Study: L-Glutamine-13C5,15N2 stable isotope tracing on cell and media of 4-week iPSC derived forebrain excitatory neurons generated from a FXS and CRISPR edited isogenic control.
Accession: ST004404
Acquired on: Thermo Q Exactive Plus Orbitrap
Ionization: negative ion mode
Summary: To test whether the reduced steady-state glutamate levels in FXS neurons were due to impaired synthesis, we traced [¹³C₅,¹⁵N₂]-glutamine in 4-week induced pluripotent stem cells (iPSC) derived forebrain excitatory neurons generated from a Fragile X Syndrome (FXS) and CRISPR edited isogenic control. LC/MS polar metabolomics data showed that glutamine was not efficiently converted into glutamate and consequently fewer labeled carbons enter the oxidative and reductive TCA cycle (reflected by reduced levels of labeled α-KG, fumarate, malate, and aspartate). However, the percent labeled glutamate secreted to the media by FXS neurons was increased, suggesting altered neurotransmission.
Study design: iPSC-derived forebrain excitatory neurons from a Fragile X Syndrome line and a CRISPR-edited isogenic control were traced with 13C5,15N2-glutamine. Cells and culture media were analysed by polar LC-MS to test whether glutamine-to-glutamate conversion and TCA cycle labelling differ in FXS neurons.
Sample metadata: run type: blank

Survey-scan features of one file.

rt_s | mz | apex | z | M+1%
490 | 238.128 | 8.6e4 | - | -
490 | 226.109 | 8.4e4 | - | -
490 | 246.100 | 8.4e4 | - | -
490 | 363.161 | 8.1e4 | - | -
490 | 282.111 | 8.0e4 | - | -
490 | 266.116 | 7.9e4 | - | -
490 | 340.122 | 2.0e5 | - | -
490 | 573.193 | 1.1e5 | - | -
490 | 475.192 | 1.0e5 | - | -
491 | 305.153 | 3.3e5 | - | -
491 | 126.055 | 2.4e5 | - | -
491 | 133.064 | 2.3e5 | - | -
491 | 266.076 | 2.3e5 | - | -
491 | 103.047 | 2.0e5 | - | -
491 | 156.065 | 2.0e5 | - | -
491 | 389.158 | 1.5e5 | - | -
491 | 117.074 | 1.5e5 | - | -
491 | 227.992 | 7.6e4 | - | -
491 | 678.294 | 7.6e4 | - | -
491 | 353.090 | 6.5e4 | - | -
491 | 297.244 | 6.5e4 | - | -
491 | 236.093 | 6.2e4 | - | -
491 | 227.107 | 5.8e4 | - | -
491 | 391.103 | 5.8e4 | - | -
492 | 603.204 | 3.2e5 | 1 | 24
492 | 343.109 | 1.1e5 | - | -
492 | 427.154 | 6.1e4 | - | -
493 | 103.034 | 3.1e5 | - | -
493 | 144.065 | 2.4e5 | - | -
493 | 158.081 | 2.2e5 | - | -
493 | 480.203 | 1.8e5 | 1 | 22
493 | 77.968 | 1.0e5 | - | -
493 | 339.125 | 9.9e4 | - | -
493 | 516.154 | 6.7e4 | - | -
493 | 309.077 | 6.5e4 | - | -
493 | 594.218 | 5.0e4 | - | -
493 | 583.209 | 8.0e4 | - | -
494 | 152.081 | 5.0e5 | - | -
494 | 204.088 | 3.9e5 | - | -
494 | 102.055 | 3.1e5 | - | -
494 | 656.242 | 3.0e5 | 1 | 25
494 | 152.092 | 2.1e5 | - | -
494 | 132.065 | 1.4e5 | - | -
494 | 381.085 | 1.4e5 | - | -
494 | 125.036 | 1.3e5 | - | -
494 | 511.159 | 1.3e5 | - | -
494 | 260.081 | 1.1e5 | - | -
494 | 257.079 | 8.2e4 | - | -
494 | 109.028 | 7.9e4 | - | -
494 | 221.067 | 7.8e4 | - | -
494 | 292.085 | 6.9e4 | - | -
494 | 281.116 | 5.5e4 | - | -
495 | 541.170 | 3.5e5 | 1 | 21
495 | 411.140 | 2.4e5 | - | -
495 | 540.173 | 8.9e4 | - | -
495 | 655.265 | 6.3e4 | - | -
496 | 555.167 | 4.6e5 | 1 | 20
496 | 191.056 | 2.2e5 | - | -
496 | 473.163 | 1.8e5 | - | -
496 | 119.060 | 1.4e5 | - | -
496 | 89.013 | 1.3e5 | - | -
496 | 243.100 | 1.1e5 | - | -
496 | 115.058 | 1.1e5 | - | -
496 | 616.214 | 1.0e5 | - | -
496 | 487.197 | 6.7e4 | 1 | 17
496 | 616.190 | 5.5e4 | 1 | 35
496 | 288.102 | 5.3e4 | - | -
496 | 524.129 | 5.3e4 | - | -
496 | 365.051 | 5.1e4 | - | -
496 | 504.188 | 3.7e5 | 1 | 23
496 | 502.197 | 1.3e5 | - | -
496 | 474.177 | 6.0e4 | - | -
497 | 90.008 | 4.7e5 | - | -
497 | 175.062 | 4.6e5 | - | -
497 | 162.066 | 4.0e5 | - | -
497 | 93.008 | 3.5e5 | - | -
497 | 110.035 | 3.2e5 | - | -
497 | 108.019 | 3.2e5 | - | -
497 | 202.073 | 3.1e5 | - | -
497 | 172.062 | 3.0e5 | - | -
497 | 131.045 | 2.8e5 | - | -
497 | 187.062 | 2.7e5 | - | -
497 | 119.024 | 2.6e5 | - | -
497 | 198.078 | 2.6e5 | - | -
497 | 146.035 | 2.5e5 | - | -
497 | 146.071 | 2.4e5 | - | -
497 | 160.051 | 2.3e5 | - | -
497 | 214.073 | 2.3e5 | - | -
497 | 133.040 | 2.1e5 | - | -
497 | 184.062 | 2.0e5 | - | -
497 | 158.046 | 2.0e5 | - | -
497 | 213.089 | 1.8e5 | - | -
497 | 164.046 | 1.8e5 | - | -
497 | 152.046 | 1.6e5 | - | -
497 | 174.066 | 1.5e5 | - | -
497 | 165.077 | 1.4e5 | - | -
497 | 138.030 | 1.3e5 | - | -
497 | 579.198 | 1.2e5 | - | -
497 | 110.043 | 1.2e5 | - | -
497 | 267.086 | 1.2e5 | - | -
497 | 212.094 | 1.2e5 | - | -
497 | 161.082 | 1.2e5 | - | -
497 | 191.093 | 9.5e4 | - | -
497 | 149.035 | 8.8e4 | - | -
497 | 95.060 | 8.5e4 | - | -
497 | 457.125 | 7.9e4 | - | -
497 | 326.131 | 7.1e4 | - | -
497 | 468.117 | 5.4e4 | - | -
497 | 525.156 | 1.9e5 | - | -
499 | 495.193 | 4.9e5 | 1 | 25
499 | 107.024 | 4.5e5 | - | -
499 | 103.002 | 2.8e5 | - | -
499 | 166.061 | 2.0e5 | - | -
499 | 226.083 | 6.8e4 | - | -
499 | 223.073 | 6.2e4 | - | -
499 | 229.072 | 5.7e4 | - | -
499 | 253.084 | 5.6e4 | - | -
499 | 529.158 | 1.6e5 | 1 | 21
500 | 293.099 | 4.7e5 | 1 | 12
500 | 168.066 | 7.8e4 | - | -
500 | 78.965 | 6.2e4 | - | -
500 | 158.126 | 5.9e4 | - | -
500 | 528.164 | 5.5e4 | - | -
501 | 404.105 | 4.1e5 | - | -
501 | 361.007 | 1.8e5 | - | -
501 | 493.187 | 1.2e5 | - | -
501 | 288.070 | 1.1e5 | - | -
501 | 379.083 | 1.1e5 | - | -
501 | 140.071 | 1.0e5 | - | -
501 | 140.034 | 8.3e4 | - | -
501 | 516.171 | 7.1e4 | - | -
501 | 137.023 | 6.2e4 | - | -
501 | 102.018 | 5.2e4 | - | -
502 | 579.207 | 1.2e5 | - | -
502 | 349.117 | 1.1e5 | - | -
503 | 326.038 | 2.7e5 | 1 | 13
503 | 216.089 | 2.0e5 | - | -
503 | 201.078 | 1.6e5 | - | -
503 | 178.061 | 1.2e5 | - | -
503 | 200.093 | 1.1e5 | - | -
503 | 562.218 | 1.1e5 | 1 | 32
503 | 203.093 | 1.1e5 | - | -
503 | 74.992 | 1.0e5 | - | -
503 | 205.072 | 1.0e5 | - | -
503 | 535.152 | 9.5e4 | - | -
503 | 120.019 | 8.7e4 | - | -
503 | 246.076 | 8.1e4 | - | -
503 | 211.073 | 7.8e4 | - | -
503 | 162.030 | 7.0e4 | - | -
503 | 170.046 | 6.9e4 | - | -
503 | 219.088 | 6.2e4 | - | -
503 | 271.095 | 5.8e4 | - | -
503 | 252.089 | 5.2e4 | - | -
503 | 238.073 | 5.2e4 | - | -
503 | 343.114 | 5.1e4 | - | -
503 | 227.093 | 5.0e4 | - | -
503 | 234.076 | 5.0e4 | - | -
503 | 377.086 | 3.2e5 | 1 | 17
504 | 496.179 | 5.0e5 | 1 | 20
504 | 280.050 | 1.1e5 | - | -
504 | 135.067 | 7.8e4 | - | -
504 | 90.026 | 7.6e4 | - | -
504 | 363.091 | 6.9e4 | - | -
504 | 188.093 | 6.3e4 | - | -
504 | 141.066 | 5.9e4 | - | -
505 | 329.124 | 2.3e5 | - | -
505 | 405.108 | 5.6e4 | - | -
506 | 96.984 | 7.8e4 | - | -
506 | 258.059 | 7.8e4 | - | -
506 | 214.047 | 7.4e4 | - | -
507 | 334.126 | 1.1e5 | - | -
507 | 216.036 | 8.3e4 | - | -
509 | 218.070 | 8.6e4 | - | -
509 | 286.061 | 7.7e4 | - | -
510 | 279.097 | 2.9e5 | - | -
510 | 170.996 | 2.1e5 | - | -
510 | 160.081 | 1.4e5 | - | -
510 | 242.070 | 1.2e5 | - | -
510 | 136.039 | 6.4e4 | - | -
510 | 331.114 | 5.9e4 | - | -
511 | 131.035 | 4.3e5 | - | -
511 | 328.105 | 1.1e5 | - | -
511 | 155.058 | 1.0e5 | - | -
511 | 141.018 | 9.8e4 | - | -
511 | 100.003 | 6.5e4 | - | -
511 | 363.102 | 5.8e4 | 1 | 11
511 | 185.027 | 5.4e4 | - | -
513 | 247.130 | 2.4e5 | 1 | 12
513 | 187.108 | 1.2e5 | - | -
513 | 231.047 | 8.0e4 | - | -
513 | 192.066 | 7.7e4 | - | -
513 | 227.108 | 7.3e4 | - | -
513 | 223.018 | 6.5e4 | - | -
513 | 163.039 | 5.9e4 | - | -
513 | 328.028 | 5.8e4 | 1 | 13
513 | 179.028 | 5.4e4 | - | -
513 | 110.975 | 5.3e4 | - | -
513 | 327.122 | 5.2e4 | - | -
513 | 409.183 | 6.6e4 | - | -
513 | 291.088 | 5.1e4 | - | -
